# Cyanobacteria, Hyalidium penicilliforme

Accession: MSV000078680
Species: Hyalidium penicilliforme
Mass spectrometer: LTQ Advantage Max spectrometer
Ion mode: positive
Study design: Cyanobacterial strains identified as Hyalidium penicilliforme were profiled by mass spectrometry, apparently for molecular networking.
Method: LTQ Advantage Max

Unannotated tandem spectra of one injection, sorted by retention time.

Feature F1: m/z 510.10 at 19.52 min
* 495.4110 = 39
* 492.3618 = 100
* 481.3004 = 59
* 478.3557 = 94
* 477.4424 = 76
* 473.8647 = 54
* 468.3490 = 21
* 466.7053 = 24
* 451.6732 = 22
* 439.3194 = 42
* 438.0514 = 25
* 432.4672 = 21
* 428.2045 = 29
* 417.2388 = 28
* 389.3673 = 36
* 367.1156 = 34
* 361.7199 = 26
* 360.4139 = 34
* 331.1988 = 18
* 329.1032 = 25
* 327.1337 = 22
* 315.0500 = 55
* 298.2518 = 39
* 238.1785 = 37
* 231.1349 = 20
* 196.2180 = 19
* 184.1596 = 51
* 176.9201 = 26

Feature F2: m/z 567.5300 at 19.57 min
* 552.4481 = 3
* 549.3942 = 9
* 539.3529 = 9
* 538.2848 = 14
* 536.3495 = 4
* 535.2397 = 13
* 531.3331 = 5
* 508.4177 = 7
* 507.3914 = 12
* 495.3240 = 33
* 494.3377 = 100
* 493.4171 = 11
* 480.3400 = 7
* 479.3091 = 12
* 477.4799 = 6
* 476.3640 = 20
* 475.3136 = 2
* 466.2853 = 2
* 465.3085 = 2
* 436.2477 = 3
* 435.2526 = 5
* 422.2704 = 19
* 421.3098 = 38
* 408.3419 = 4
* 407.3031 = 9
* 393.4143 = 3
* 327.2167 = 2
* 326.1560 = 2

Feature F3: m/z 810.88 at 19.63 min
* 805.3253 = 11
* 793.3561 = 29
* 792.4686 = 47
* 791.4531 = 11
* 779.3743 = 28
* 778.4578 = 29
* 777.5709 = 23
* 776.0565 = 21
* 772.6251 = 13
* 767.5105 = 11
* 759.9915 = 11
* 750.3782 = 11
* 742.8337 = 10
* 737.6429 = 9
* 728.9343 = 22
* 727.9794 = 100
* 710.1268 = 13
* 667.4200 = 13
* 659.8373 = 12
* 659.1021 = 32
* 648.4098 = 45
* 641.2827 = 26
* 639.9914 = 14
* 630.8168 = 14
* 623.5760 = 12
* 585.3892 = 34
* 583.1418 = 10
* 451.3217 = 10

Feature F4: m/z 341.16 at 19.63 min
* 325.9130 = 23
* 324.3521 = 10
* 323.0691 = 67
* 313.1041 = 13
* 309.3026 = 100
* 299.1481 = 16
* 298.3381 = 9
* 296.2799 = 15
* 295.3234 = 15
* 291.2285 = 31
* 285.2101 = 14
* 284.2556 = 17
* 281.2117 = 46
* 271.1804 = 12
* 267.2971 = 32
* 253.2105 = 9
* 248.9980 = 10
* 242.0907 = 17
* 233.2116 = 12
* 213.2226 = 9
* 203.1931 = 21
* 200.2308 = 22
* 199.1451 = 14
* 184.8777 = 22
* 183.1501 = 12
* 181.1927 = 14
* 130.0806 = 10
* 102.1047 = 16

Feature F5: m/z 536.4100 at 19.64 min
* 528.5341 = 3
* 520.7950 = 2
* 520.0825 = 3
* 519.1390 = 2
* 518.3224 = 25
* 509.4475 = 5
* 508.2441 = 6
* 504.2559 = 100
* 503.5178 = 12
* 500.5387 = 3
* 493.3696 = 2
* 492.5644 = 5
* 491.9362 = 4
* 487.4113 = 2
* 481.3632 = 2
* 479.9158 = 2
* 474.3314 = 6
* 463.2413 = 4
* 444.4297 = 1
* 440.1316 = 2
* 423.1295 = 4
* 419.2278 = 2
* 359.8436 = 3
* 334.1593 = 5
* 326.2343 = 3
* 324.2292 = 15
* 323.1803 = 16
* 183.8675 = 4

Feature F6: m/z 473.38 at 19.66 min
* 455.2945 = 34
* 454.5514 = 2
* 445.2355 = 3
* 444.4027 = 2
* 441.4617 = 2
* 437.2745 = 4
* 429.3112 = 2
* 413.2621 = 3
* 357.2223 = 3
* 353.2599 = 9
* 335.1216 = 2
* 325.1812 = 3
* 321.0169 = 2
* 319.7963 = 2
* 317.0234 = 3
* 303.0575 = 3
* 299.0486 = 2
* 289.2161 = 2
* 277.2099 = 12
* 274.9794 = 2
* 259.2502 = 2
* 236.1887 = 6
* 221.1200 = 100
* 219.0795 = 3
* 200.8556 = 2
* 193.2321 = 2
* 191.0908 = 3
* 179.1164 = 3

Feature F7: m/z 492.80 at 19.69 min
* 483.2979 = 12
* 479.4837 = 21
* 478.1635 = 40
* 477.3387 = 28
* 476.2373 = 24
* 475.1635 = 20
* 474.2916 = 100
* 468.8594 = 10
* 465.4332 = 22
* 464.3365 = 15
* 461.3262 = 31
* 460.2162 = 44
* 450.1664 = 28
* 446.4017 = 12
* 425.4618 = 10
* 420.1514 = 14
* 396.0677 = 27
* 387.9232 = 11
* 336.3618 = 10
* 311.2517 = 18
* 307.2739 = 18
* 302.3536 = 20
* 268.2593 = 35
* 237.1357 = 10
* 224.9968 = 11
* 224.1604 = 41
* 190.0149 = 20
* 167.9931 = 22

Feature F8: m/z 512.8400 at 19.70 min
* 503.5990 = 10
* 498.3685 = 6
* 497.2927 = 5
* 496.1680 = 3
* 495.1866 = 70
* 494.5584 = 24
* 484.5839 = 4
* 481.3456 = 3
* 475.3007 = 3
* 459.2267 = 3
* 454.4847 = 2
* 453.2550 = 2
* 452.0968 = 7
* 447.4197 = 4
* 439.1576 = 4
* 432.2852 = 15
* 431.3978 = 100
* 384.2599 = 3
* 368.9021 = 3
* 350.2766 = 3
* 347.1990 = 4
* 327.2629 = 3
* 313.2846 = 2
* 303.3642 = 4
* 300.9668 = 5
* 266.7059 = 6
* 265.9952 = 8
* 253.9132 = 3

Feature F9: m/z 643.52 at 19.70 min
* 625.1993 = 3
* 611.2066 = 2
* 533.3093 = 1
* 515.4265 = 2
* 498.3923 = 23
* 497.3499 = 100
* 481.5396 = 1
* 388.2803 = 3
* 387.1801 = 22
* 341.2932 = 1
* 313.2540 = 3

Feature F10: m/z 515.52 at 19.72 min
* 506.4929 = 10
* 501.4396 = 8
* 500.2132 = 13
* 499.0578 = 12
* 498.3036 = 15
* 497.1459 = 90
* 493.2021 = 13
* 487.3681 = 20
* 486.2195 = 9
* 484.3304 = 14
* 483.1870 = 20
* 472.2953 = 10
* 471.1134 = 8
* 460.3102 = 12
* 459.4784 = 8
* 457.0463 = 8
* 448.7212 = 14
* 442.3614 = 10
* 434.1495 = 10
* 415.4077 = 7
* 353.3687 = 100
* 327.1031 = 7
* 313.0883 = 8
* 260.0177 = 20
* 258.9654 = 33
* 253.2584 = 14
* 200.2252 = 17
* 185.0246 = 81

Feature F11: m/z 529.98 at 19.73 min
* 514.4409 = 13
* 513.7319 = 100
* 512.4396 = 85
* 511.2787 = 35
* 507.1199 = 17
* 501.5166 = 17
* 499.3416 = 44
* 497.8880 = 23
* 497.1463 = 29
* 494.5406 = 15
* 486.1327 = 15
* 484.8642 = 16
* 470.4120 = 16
* 458.3495 = 27
* 457.5180 = 32
* 456.3849 = 26
* 449.0711 = 13
* 443.7371 = 13
* 442.2213 = 29
* 424.1990 = 24
* 423.0170 = 100
* 377.8187 = 12
* 359.3558 = 12
* 353.4349 = 27
* 334.3342 = 17
* 268.2244 = 37
* 261.9826 = 31
* 236.1632 = 15

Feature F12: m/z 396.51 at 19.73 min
* 378.3611 = 100
* 365.3712 = 4
* 364.2545 = 21
* 360.3828 = 1
* 321.2848 = 3
* 312.2319 = 5
* 245.3097 = 1
* 213.0829 = 1
* 134.1018 = 15
* 130.9880 = 1
* 115.9733 = 3

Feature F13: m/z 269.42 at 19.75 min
* 241.2482 = 18
* 227.2352 = 44
* 214.0594 = 4
* 213.1000 = 100
* 201.2274 = 5
* 200.0963 = 5
* 199.1117 = 77
* 187.0781 = 19
* 185.1015 = 67
* 175.0424 = 12
* 173.0607 = 29
* 171.0814 = 16
* 161.2103 = 17
* 159.0546 = 30
* 157.0965 = 10
* 149.1029 = 6
* 147.0990 = 28
* 145.1260 = 20
* 143.1275 = 6
* 135.0673 = 14
* 133.0781 = 15
* 131.0573 = 9
* 123.1040 = 9
* 121.0527 = 15
* 119.0592 = 9
* 109.0282 = 6
* 107.0307 = 6
* 105.0649 = 5

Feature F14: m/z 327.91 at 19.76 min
* 313.7745 = 3
* 311.2121 = 3
* 310.2401 = 11
* 309.2808 = 9
* 305.8413 = 5
* 299.2619 = 3
* 292.1093 = 100
* 288.9622 = 3
* 271.2679 = 11
* 269.2679 = 5
* 267.1478 = 8
* 256.0413 = 5
* 247.0636 = 3
* 236.0151 = 4
* 233.2868 = 3
* 211.1314 = 4
* 206.2323 = 6
* 205.2343 = 17
* 200.1835 = 7
* 193.8503 = 3
* 186.0207 = 9
* 173.1980 = 6
* 171.9918 = 18
* 163.0469 = 5
* 147.1787 = 3
* 145.1414 = 3
* 119.0366 = 4
* 109.0337 = 3

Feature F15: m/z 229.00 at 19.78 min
* 220.8125 = 17
* 211.8932 = 19
* 210.9992 = 100
* 200.9574 = 25
* 187.7753 = 4
* 187.0068 = 11
* 185.8562 = 10
* 184.9733 = 12
* 183.1828 = 24
* 164.1739 = 5
* 159.0840 = 4
* 155.0788 = 30
* 151.0453 = 54
* 145.1190 = 16
* 137.0794 = 6
* 135.0064 = 22
* 130.0717 = 32
* 125.0396 = 3
* 122.0882 = 3
* 121.0996 = 14
* 119.1462 = 5
* 116.0639 = 6
* 108.9598 = 13
* 108.0439 = 17
* 88.9028 = 6

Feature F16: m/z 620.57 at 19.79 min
* 605.0648 = 2
* 603.4459 = 29
* 602.5026 = 16
* 600.7755 = 3
* 593.2511 = 2
* 592.2444 = 3
* 591.5261 = 2
* 589.2749 = 8
* 585.2281 = 2
* 584.5417 = 2
* 577.4103 = 2
* 575.5518 = 4
* 565.4444 = 2
* 562.2529 = 9
* 561.2183 = 25
* 559.3468 = 16
* 557.3058 = 22
* 546.2575 = 4
* 545.3332 = 5
* 544.2257 = 100
* 543.4498 = 17
* 534.3645 = 7
* 529.0885 = 6
* 527.3008 = 4
* 525.4708 = 2
* 516.3654 = 4
* 515.4417 = 2
* 499.7032 = 2

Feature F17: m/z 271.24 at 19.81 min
* 243.2970 = 20
* 239.0028 = 11
* 229.0896 = 57
* 228.0820 = 23
* 215.2030 = 100
* 214.0393 = 37
* 201.0988 = 76
* 200.1343 = 31
* 189.1960 = 33
* 188.0966 = 13
* 177.0911 = 14
* 175.0449 = 34
* 174.0824 = 14
* 173.0861 = 26
* 172.1456 = 10
* 163.0746 = 36
* 161.0352 = 48
* 160.0407 = 25
* 159.0890 = 15
* 149.1145 = 17
* 148.0184 = 10
* 147.0831 = 25
* 146.1463 = 17
* 135.0725 = 16
* 122.9730 = 12
* 121.0834 = 16
* 119.0946 = 16
* 109.1011 = 19

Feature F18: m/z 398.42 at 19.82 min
* 380.4433 = 7
* 367.2902 = 9
* 366.2117 = 100
* 360.3068 = 3
* 340.0481 = 3
* 328.3328 = 2
* 315.2328 = 2
* 314.1447 = 29
* 298.2917 = 2
* 284.2452 = 2
* 256.1544 = 2
* 247.1926 = 6
* 226.2081 = 5
* 216.1130 = 3
* 213.1845 = 6
* 185.0893 = 3
* 179.0388 = 2
* 178.0128 = 5
* 175.0312 = 2
* 171.0616 = 4
* 165.0801 = 2
* 157.1007 = 3
* 146.9779 = 3
* 145.0864 = 4
* 139.0853 = 2
* 134.0437 = 10
* 131.0372 = 3
* 129.1144 = 2

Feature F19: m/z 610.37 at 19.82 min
* 593.2486 = 15
* 592.3486 = 100
* 583.2560 = 4
* 582.2404 = 4
* 579.4303 = 5
* 578.3958 = 72
* 577.7334 = 15
* 576.9009 = 5
* 574.3472 = 25
* 573.7449 = 11
* 567.4526 = 31
* 566.2816 = 84
* 565.4152 = 13
* 560.2309 = 8
* 551.4453 = 12
* 550.5015 = 4
* 549.8251 = 7
* 548.2397 = 5
* 539.5090 = 4
* 537.3115 = 7
* 534.5375 = 6
* 532.3724 = 37
* 531.4322 = 11
* 521.2003 = 4
* 515.4684 = 4
* 423.2432 = 8
* 370.7561 = 4
* 332.3471 = 5

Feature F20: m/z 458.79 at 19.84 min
* 450.0405 = 48
* 444.1774 = 100
* 443.2246 = 66
* 441.9420 = 15
* 441.3098 = 38
* 440.3000 = 36
* 431.3969 = 51
* 430.7384 = 31
* 430.0205 = 44
* 428.0036 = 26
* 426.2635 = 71
* 422.0309 = 31
* 399.3080 = 37
* 398.3558 = 79
* 387.3708 = 30
* 381.2972 = 21
* 377.0215 = 20
* 371.3108 = 16
* 349.3663 = 15
* 343.4259 = 22
* 342.8244 = 25
* 341.1368 = 27
* 328.7068 = 24
* 298.8785 = 40
* 281.3413 = 26
* 228.0276 = 15
* 211.1875 = 36
* 158.1462 = 23

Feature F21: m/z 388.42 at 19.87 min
* 357.2515 = 11
* 356.2703 = 100
* 304.2358 = 9
* 275.0604 = 31
* 241.2555 = 9
* 207.1326 = 6
* 199.1350 = 12
* 192.8879 = 6
* 185.2010 = 5
* 179.1227 = 5
* 173.1775 = 6
* 171.0842 = 9
* 165.1273 = 5
* 159.0373 = 10
* 156.9852 = 6
* 147.0629 = 5
* 145.0949 = 16
* 142.9745 = 5
* 139.9858 = 6
* 138.9723 = 7
* 137.0433 = 5
* 135.0524 = 7
* 133.1126 = 11
* 131.1051 = 12
* 127.1289 = 4
* 120.9921 = 6
* 119.0720 = 5
* 117.0247 = 6

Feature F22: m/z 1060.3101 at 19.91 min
* 1031.3732 = 19
* 1027.3159 = 29
* 1026.6217 = 8
* 960.1388 = 57
* 959.2993 = 8
* 934.1597 = 6
* 928.1520 = 12
* 916.1405 = 72
* 915.4750 = 27
* 817.0616 = 15
* 798.2772 = 29
* 797.3080 = 8
* 683.3795 = 6
* 682.2345 = 30
* 681.2717 = 22
* 651.3502 = 5
* 650.2509 = 48
* 649.3153 = 36
* 637.2704 = 15
* 636.1971 = 9
* 524.0745 = 6
* 507.2441 = 24
* 506.2032 = 36
* 441.2458 = 12
* 424.2026 = 76
* 423.0410 = 100
* 342.2098 = 5
* 341.2615 = 6

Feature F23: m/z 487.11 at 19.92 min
* 469.1277 = 37
* 458.3545 = 1
* 451.3132 = 2
* 433.1263 = 1
* 415.3554 = 1
* 370.6885 = 2
* 353.2193 = 4
* 334.7718 = 2
* 325.2389 = 1
* 317.0670 = 2
* 277.1109 = 15
* 259.1864 = 3
* 221.1225 = 100
* 219.0183 = 4
* 203.1092 = 1
* 191.0194 = 2
* 179.0764 = 4

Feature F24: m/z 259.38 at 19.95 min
* 241.2348 = 77
* 230.2123 = 4
* 221.2407 = 7
* 217.1827 = 15
* 215.1233 = 8
* 214.1745 = 7
* 203.1882 = 15
* 201.2005 = 37
* 199.1626 = 16
* 191.1747 = 4
* 189.2093 = 18
* 185.1100 = 21
* 177.1724 = 18
* 175.1130 = 100
* 173.0756 = 6
* 171.1573 = 27
* 163.1837 = 4
* 161.1881 = 6
* 159.0962 = 26
* 156.9474 = 8
* 149.0931 = 5
* 142.9567 = 5
* 135.0990 = 10
* 133.1263 = 4
* 123.1416 = 5
* 119.0256 = 16
* 114.0541 = 9
* 84.9857 = 7

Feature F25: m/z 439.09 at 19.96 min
* 437.4492 = 9
* 425.3613 = 11
* 424.4109 = 15
* 421.2229 = 100
* 420.3142 = 25
* 411.3617 = 6
* 407.0292 = 42
* 405.7482 = 10
* 403.3798 = 10
* 401.7087 = 5
* 400.2352 = 5
* 397.3323 = 8
* 392.8700 = 14
* 383.1928 = 6
* 380.2878 = 6
* 326.2175 = 6
* 319.1510 = 7
* 315.1073 = 5
* 311.0576 = 29
* 287.3406 = 5
* 282.9576 = 7
* 276.2101 = 5
* 251.2041 = 7
* 240.9759 = 22
* 235.0546 = 5
* 221.1514 = 10
* 216.9686 = 5
* 128.0834 = 5

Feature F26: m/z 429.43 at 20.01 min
* 415.3563 = 71
* 414.2210 = 100
* 413.3595 = 8
* 411.3048 = 7
* 402.4595 = 22
* 401.3106 = 35
* 399.3164 = 20
* 398.1142 = 5
* 397.2409 = 14
* 395.9954 = 2
* 388.2898 = 5
* 386.4140 = 11
* 382.1367 = 7
* 374.3672 = 3
* 373.1519 = 10
* 369.1846 = 3
* 358.0382 = 3
* 343.2612 = 7
* 335.7416 = 3
* 308.1723 = 2
* 295.1595 = 6
* 271.2383 = 4
* 262.9207 = 11
* 256.9883 = 7
* 231.0854 = 11
* 223.2450 = 5
* 185.7867 = 5
* 165.0685 = 4

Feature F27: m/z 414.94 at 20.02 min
* 406.3351 = 9
* 401.2662 = 22
* 400.2854 = 66
* 399.1603 = 40
* 397.4814 = 100
* 396.4333 = 77
* 385.3281 = 23
* 382.2685 = 11
* 374.1400 = 12
* 373.3277 = 15
* 371.2220 = 50
* 365.2953 = 8
* 359.1058 = 15
* 357.4139 = 41
* 347.1584 = 10
* 321.2764 = 11
* 313.1673 = 16
* 311.2405 = 10
* 309.3361 = 10
* 284.8813 = 9
* 269.0242 = 8
* 247.2367 = 31
* 214.1326 = 9
* 213.0537 = 32
* 189.1448 = 9
* 157.1113 = 18
* 146.8464 = 8
* 138.8476 = 11

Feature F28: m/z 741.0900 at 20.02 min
* 723.7671 = 13
* 723.0358 = 3
* 722.2961 = 9
* 712.1665 = 6
* 709.7987 = 7
* 709.0530 = 34
* 707.8566 = 9
* 705.3788 = 3
* 681.0582 = 8
* 607.4482 = 3
* 566.2976 = 6
* 559.9678 = 100
* 544.7108 = 4
* 542.4726 = 3
* 536.2244 = 5
* 531.5812 = 6
* 530.5704 = 6
* 497.4482 = 3
* 488.3931 = 3
* 483.4377 = 3
* 421.3607 = 5
* 411.0695 = 67
* 410.4476 = 5
* 383.1344 = 17
* 381.3657 = 6
* 366.2801 = 3
* 331.0630 = 38
* 289.1647 = 14

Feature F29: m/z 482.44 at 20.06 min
* 465.3531 = 34
* 464.3369 = 100
* 454.3523 = 10
* 448.5026 = 24
* 446.3126 = 10
* 442.3394 = 19
* 440.3334 = 21
* 402.3537 = 16
* 388.2337 = 44
* 382.4449 = 7
* 374.1222 = 12
* 370.2144 = 22
* 363.2590 = 10
* 362.2426 = 50
* 360.2254 = 7
* 356.2339 = 11
* 348.2801 = 8
* 344.3535 = 8
* 342.3851 = 13
* 335.2964 = 9
* 334.2009 = 39
* 322.3262 = 10
* 316.2274 = 12
* 314.3542 = 13
* 298.3100 = 7
* 252.2287 = 8
* 234.2699 = 7
* 161.1770 = 12

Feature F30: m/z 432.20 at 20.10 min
* 418.3418 = 5
* 417.2720 = 11
* 414.1500 = 8
* 405.1493 = 6
* 404.2333 = 4
* 400.1250 = 100
* 396.2144 = 18
* 394.3553 = 9
* 389.1352 = 3
* 364.1710 = 9
* 362.1668 = 10
* 326.3409 = 4
* 314.2083 = 12
* 312.2601 = 8
* 283.0961 = 8
* 281.0296 = 6
* 247.2122 = 3
* 211.1373 = 7
* 210.0696 = 7
* 195.0891 = 3
* 192.1267 = 3
* 183.1763 = 5
* 176.0978 = 9
* 169.1274 = 3
* 140.0460 = 6
* 137.0157 = 4
* 131.1182 = 3
* 128.0838 = 4

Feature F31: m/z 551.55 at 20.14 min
* 534.4152 = 10
* 533.3230 = 100
* 523.2217 = 7
* 519.2863 = 9
* 505.4998 = 10
* 494.8488 = 6
* 493.4155 = 4
* 487.3229 = 6
* 478.3093 = 6
* 477.5187 = 10
* 476.3961 = 7
* 459.3607 = 11
* 429.4288 = 7
* 413.0948 = 6
* 411.4839 = 10
* 397.3192 = 5
* 393.4673 = 4
* 385.0413 = 9
* 359.4039 = 4
* 349.2049 = 19
* 332.0582 = 4
* 309.1719 = 7
* 307.1354 = 6
* 211.1096 = 4
* 206.9090 = 4
* 205.1331 = 4
* 197.1751 = 4
* 175.1721 = 8

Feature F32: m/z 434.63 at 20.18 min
* 403.3123 = 21
* 402.1760 = 100
* 398.2357 = 4
* 397.2671 = 3
* 396.2301 = 13
* 374.1995 = 3
* 364.2572 = 9
* 316.2203 = 7
* 315.1599 = 9
* 314.1494 = 30
* 298.1404 = 3
* 285.1511 = 3
* 284.0500 = 4
* 283.1593 = 17
* 249.0494 = 3
* 245.1947 = 3
* 216.1892 = 3
* 211.1096 = 8
* 178.0263 = 7
* 173.0785 = 3
* 171.1193 = 3
* 169.0691 = 7
* 145.0806 = 4
* 140.9818 = 5
* 139.9552 = 3
* 137.0701 = 3
* 134.1396 = 4
* 130.9850 = 3

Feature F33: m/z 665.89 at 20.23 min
* 647.2525 = 100
* 634.1643 = 51
* 633.2634 = 96
* 629.8344 = 25
* 629.1340 = 56
* 624.4940 = 26
* 615.3373 = 30
* 606.9236 = 25
* 606.1364 = 23
* 605.3759 = 63
* 589.3762 = 54
* 588.5764 = 16
* 573.2927 = 42
* 559.1625 = 15
* 522.4460 = 11
* 517.3704 = 15
* 498.7714 = 12
* 483.9860 = 13
* 461.2517 = 23
* 453.2789 = 12
* 346.9423 = 20
* 308.2283 = 12
* 299.1754 = 30
* 283.1703 = 29
* 269.0675 = 23
* 252.1998 = 14
* 233.9795 = 12
* 228.2027 = 21

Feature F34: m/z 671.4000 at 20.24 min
* 653.2368 = 4
* 652.3641 = 2
* 641.2783 = 1
* 640.3279 = 25
* 639.2700 = 100
* 621.2767 = 2
* 613.2443 = 16
* 612.3052 = 43
* 611.6542 = 10
* 607.2817 = 1
* 598.3438 = 12
* 597.3118 = 30
* 585.2264 = 1
* 584.3942 = 2
* 579.4728 = 3
* 561.0530 = 1
* 554.4124 = 3
* 553.3461 = 6
* 552.6461 = 2
* 536.8326 = 1
* 507.4474 = 1
* 498.4215 = 2
* 497.3183 = 5
* 415.4418 = 2

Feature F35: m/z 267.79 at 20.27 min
* 239.1504 = 4
* 226.0693 = 2
* 225.1413 = 20
* 224.2369 = 2
* 212.2217 = 2
* 211.1532 = 51
* 199.1547 = 3
* 197.1238 = 100
* 187.1264 = 2
* 185.1846 = 22
* 183.0563 = 51
* 173.0705 = 6
* 171.1945 = 18
* 169.0085 = 16
* 161.1440 = 1
* 159.0851 = 11
* 157.0269 = 11
* 154.9987 = 4
* 145.0325 = 11
* 143.0637 = 3
* 137.1110 = 2
* 133.0341 = 1
* 131.0902 = 4
* 123.1082 = 6
* 119.0642 = 2
* 109.0648 = 6
* 94.9848 = 2
* 81.0055 = 1

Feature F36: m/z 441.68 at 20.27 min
* 423.2660 = 5
* 410.2187 = 100
* 409.2174 = 31
* 408.3813 = 3
* 382.2070 = 2
* 381.1667 = 21
* 361.3422 = 3
* 360.3096 = 10
* 358.1426 = 26
* 357.3586 = 12
* 356.1893 = 3
* 342.0814 = 2
* 328.2643 = 10
* 321.1988 = 4
* 260.0836 = 4
* 248.2146 = 2
* 247.2144 = 7
* 222.1110 = 5
* 220.1176 = 2
* 213.2333 = 4
* 177.9935 = 12
* 177.0711 = 2
* 175.9480 = 3
* 170.9982 = 5
* 165.0412 = 2
* 157.0046 = 3
* 145.1146 = 3
* 131.0923 = 3

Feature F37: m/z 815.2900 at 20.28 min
* 797.4489 = 21
* 796.7059 = 15
* 783.8356 = 3
* 783.0948 = 3
* 782.2991 = 7
* 779.3264 = 3
* 764.5795 = 3
* 761.2362 = 4
* 754.8024 = 2
* 743.2430 = 3
* 589.3088 = 100
* 587.6545 = 5
* 577.1370 = 5
* 571.2427 = 14
* 559.1395 = 10
* 539.1094 = 55
* 536.4418 = 3
* 535.4590 = 4
* 497.2254 = 2
* 465.1591 = 5
* 441.3179 = 3
* 431.1264 = 2
* 413.2338 = 3
* 333.2042 = 3
* 313.2639 = 44
* 267.0245 = 2
* 259.0046 = 22
* 241.1181 = 6

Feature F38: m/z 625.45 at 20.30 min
* 608.2915 = 20
* 607.2604 = 93
* 597.1608 = 2
* 593.2622 = 4
* 582.3153 = 12
* 581.3344 = 58
* 579.3497 = 1
* 575.2513 = 2
* 567.1953 = 3
* 566.2648 = 23
* 565.2926 = 55
* 549.2985 = 1
* 548.3962 = 1
* 547.3432 = 4
* 539.3389 = 21
* 538.3749 = 100
* 537.6334 = 23
* 522.3773 = 6
* 521.3006 = 26
* 504.4647 = 1
* 503.3932 = 3
* 494.3669 = 1
* 493.4818 = 1
* 477.3642 = 2

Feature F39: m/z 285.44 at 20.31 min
* 267.2756 = 100
* 257.1516 = 13
* 243.1321 = 9
* 229.1387 = 19
* 227.1765 = 5
* 225.0645 = 8
* 215.2229 = 10
* 211.0606 = 10
* 203.1798 = 17
* 201.1657 = 11
* 199.1931 = 4
* 197.1611 = 7
* 189.0686 = 10
* 187.1662 = 12
* 185.1169 = 6
* 183.1198 = 4
* 175.1406 = 6
* 173.1199 = 7
* 170.9673 = 4
* 163.0757 = 8
* 161.0468 = 8
* 159.1231 = 5
* 149.1306 = 7
* 147.0157 = 16
* 145.1172 = 6
* 137.0355 = 4
* 135.0918 = 5
* 123.1360 = 5

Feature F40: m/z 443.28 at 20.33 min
* 411.1931 = 100
* 410.4490 = 17
* 401.2063 = 1
* 385.1213 = 2
* 361.2813 = 11
* 360.2309 = 2
* 359.1566 = 23
* 358.3135 = 13
* 343.0681 = 2
* 329.2632 = 9
* 328.2140 = 1
* 261.0714 = 2
* 259.9324 = 2
* 248.1693 = 5
* 223.0682 = 2
* 221.9066 = 4
* 214.2338 = 3
* 213.1398 = 2
* 178.9447 = 5
* 177.9240 = 12
* 172.1783 = 4
* 171.0376 = 3
* 158.1524 = 1
* 157.0309 = 2
* 145.0213 = 1
* 140.0791 = 1
* 131.1675 = 2
* 129.1178 = 1

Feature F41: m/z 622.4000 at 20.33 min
* 605.2336 = 2
* 604.2821 = 41
* 590.2107 = 100
* 572.2016 = 61
* 528.2214 = 8
* 501.3120 = 1
* 443.3924 = 2
* 425.2657 = 2
* 399.3537 = 2

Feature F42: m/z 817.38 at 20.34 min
* 800.4633 = 4
* 799.3646 = 63
* 798.5892 = 22
* 785.2444 = 5
* 781.4388 = 26
* 780.7189 = 9
* 763.4226 = 13
* 745.2448 = 15
* 645.5401 = 3
* 591.3005 = 100
* 590.5353 = 49
* 589.2399 = 9
* 573.5017 = 42
* 561.2261 = 18
* 546.6642 = 4
* 540.4076 = 4
* 539.3195 = 27
* 538.6104 = 6
* 517.4535 = 4
* 469.1269 = 5
* 465.0893 = 5
* 335.2818 = 24
* 330.8023 = 4
* 314.2874 = 4
* 313.3010 = 30
* 261.1632 = 6
* 259.3011 = 8
* 241.3027 = 5

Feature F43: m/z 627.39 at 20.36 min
* 610.2531 = 11
* 609.2600 = 100
* 599.0392 = 2
* 595.1072 = 3
* 591.3154 = 2
* 584.3362 = 5
* 583.3032 = 65
* 582.4269 = 7
* 581.3030 = 7
* 577.4058 = 2
* 569.3021 = 2
* 568.3879 = 15
* 567.4130 = 44
* 566.7350 = 19
* 565.1289 = 5
* 549.4475 = 2
* 541.3467 = 13
* 540.3643 = 87
* 539.5236 = 47
* 538.0844 = 10
* 524.1874 = 5
* 523.3368 = 20
* 522.3897 = 6
* 521.3901 = 3
* 506.3401 = 2
* 505.3842 = 2
* 496.3940 = 2
* 495.4297 = 2

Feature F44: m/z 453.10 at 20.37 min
* 439.3539 = 23
* 438.2373 = 46
* 436.1211 = 46
* 425.2484 = 29
* 422.3044 = 8
* 421.3257 = 9
* 420.1581 = 26
* 417.3332 = 12
* 410.6552 = 6
* 409.3431 = 42
* 408.3232 = 100
* 399.4126 = 6
* 395.4086 = 21
* 378.3025 = 7
* 371.0093 = 12
* 369.1992 = 6
* 354.2816 = 9
* 342.1338 = 13
* 319.1775 = 8
* 300.7158 = 11
* 299.2112 = 12
* 273.3119 = 12
* 271.0800 = 20
* 247.1608 = 9
* 228.0671 = 15
* 220.9892 = 17
* 214.9416 = 11
* 207.1786 = 7

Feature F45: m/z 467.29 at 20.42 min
* 449.1307 = 28
* 448.4593 = 2
* 431.2330 = 2
* 406.9980 = 2
* 389.2939 = 1
* 367.0464 = 2
* 356.9837 = 10
* 356.2140 = 2
* 329.0099 = 6
* 311.0104 = 1
* 304.8682 = 2
* 296.9316 = 100
* 269.2121 = 29
* 259.3065 = 3
* 235.1177 = 4
* 217.1574 = 6
* 189.1906 = 1
* 185.1743 = 2
* 181.1874 = 8
* 175.1891 = 2
* 144.9976 = 26
* 139.1089 = 1

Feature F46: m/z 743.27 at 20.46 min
* 725.5358 = 2
* 724.6072 = 8
* 712.5419 = 2
* 711.2751 = 17
* 710.4954 = 6
* 708.3719 = 2
* 707.6433 = 2
* 706.7539 = 4
* 683.0544 = 4
* 662.9118 = 3
* 655.1355 = 2
* 586.4910 = 2
* 581.3027 = 3
* 579.0382 = 2
* 572.2035 = 2
* 562.0046 = 100
* 532.6953 = 2
* 514.3567 = 2
* 485.7033 = 2
* 413.0258 = 67
* 412.3624 = 6
* 385.2772 = 9
* 384.6603 = 7
* 380.4488 = 10
* 331.1093 = 19
* 291.1880 = 7
* 237.0339 = 3
* 236.2975 = 3

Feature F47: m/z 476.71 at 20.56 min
* 445.1914 = 24
* 444.1484 = 100
* 441.1689 = 3
* 440.2109 = 7
* 408.1854 = 6
* 394.2801 = 9
* 362.3043 = 6
* 359.2833 = 3
* 358.2370 = 20
* 356.1865 = 6
* 326.2971 = 3
* 284.1437 = 2
* 283.1081 = 3
* 281.2300 = 11
* 260.0214 = 3
* 247.2681 = 3
* 245.1694 = 3
* 222.0182 = 6
* 211.0786 = 6
* 183.1809 = 3
* 179.1986 = 4
* 178.0558 = 3
* 169.1992 = 5
* 165.1536 = 2
* 155.0469 = 3
* 145.0467 = 2
* 139.9353 = 2
* 138.9323 = 2

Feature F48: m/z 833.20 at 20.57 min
* 815.7831 = 11
* 815.1532 = 21
* 814.2037 = 32
* 801.5565 = 10
* 800.7220 = 39
* 797.4684 = 32
* 796.4075 = 31
* 783.4496 = 9
* 761.3585 = 10
* 760.3822 = 8
* 661.5623 = 22
* 660.3765 = 9
* 649.3157 = 10
* 631.9521 = 9
* 627.7750 = 13
* 606.4890 = 12
* 605.4424 = 20
* 594.2735 = 13
* 589.3710 = 100
* 588.3132 = 19
* 579.3387 = 23
* 577.3939 = 28
* 555.0507 = 28
* 554.2511 = 17
* 553.1833 = 21
* 545.3798 = 12
* 510.9517 = 10
* 467.2963 = 11

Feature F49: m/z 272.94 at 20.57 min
* 255.2220 = 100
* 237.1807 = 37
* 229.2321 = 24
* 227.1622 = 19
* 216.1854 = 64
* 213.2257 = 60
* 204.9122 = 15
* 203.1933 = 29
* 202.0726 = 22
* 199.2354 = 41
* 195.0584 = 27
* 188.9121 = 16
* 187.1483 = 38
* 176.2164 = 40
* 174.2029 = 21
* 173.1368 = 24
* 171.0504 = 26
* 161.9825 = 33
* 160.9855 = 17
* 159.1388 = 58
* 147.0934 = 22
* 145.0908 = 71
* 134.9472 = 22
* 131.0594 = 21
* 120.9700 = 17
* 117.0276 = 24
* 105.0700 = 24
* 79.0276 = 17

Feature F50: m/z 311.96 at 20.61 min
* 294.2344 = 55
* 293.1101 = 35
* 281.8014 = 13
* 280.1404 = 29
* 279.3284 = 72
* 276.1268 = 18
* 269.2085 = 37
* 261.3169 = 24
* 252.9324 = 7
* 252.2142 = 10
* 241.2595 = 8
* 226.9267 = 7
* 209.1821 = 8
* 191.1551 = 29
* 188.1989 = 11
* 183.2156 = 12
* 177.0096 = 28
* 170.0102 = 12
* 164.1339 = 7
* 162.1538 = 20
* 161.0479 = 100
* 149.1973 = 15
* 135.0555 = 36
* 121.9957 = 9
* 110.9439 = 8
* 101.8982 = 9
* 96.9443 = 10
* 95.0123 = 11

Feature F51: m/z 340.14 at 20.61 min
* 323.3505 = 8
* 322.2745 = 32
* 315.3340 = 1
* 314.0813 = 3
* 312.3003 = 4
* 310.0012 = 3
* 309.1651 = 1
* 308.2315 = 100
* 304.2645 = 13
* 297.1973 = 2
* 284.2678 = 2
* 281.1895 = 5
* 271.1434 = 3
* 266.1466 = 2
* 248.1141 = 2
* 237.1041 = 1
* 234.1790 = 2
* 199.2142 = 2
* 188.0447 = 1
* 178.2117 = 3
* 163.1099 = 1
* 150.1389 = 2
* 148.9690 = 5
* 137.9370 = 2
* 137.1248 = 2
* 136.1689 = 4
* 128.9596 = 5
* 105.0645 = 2
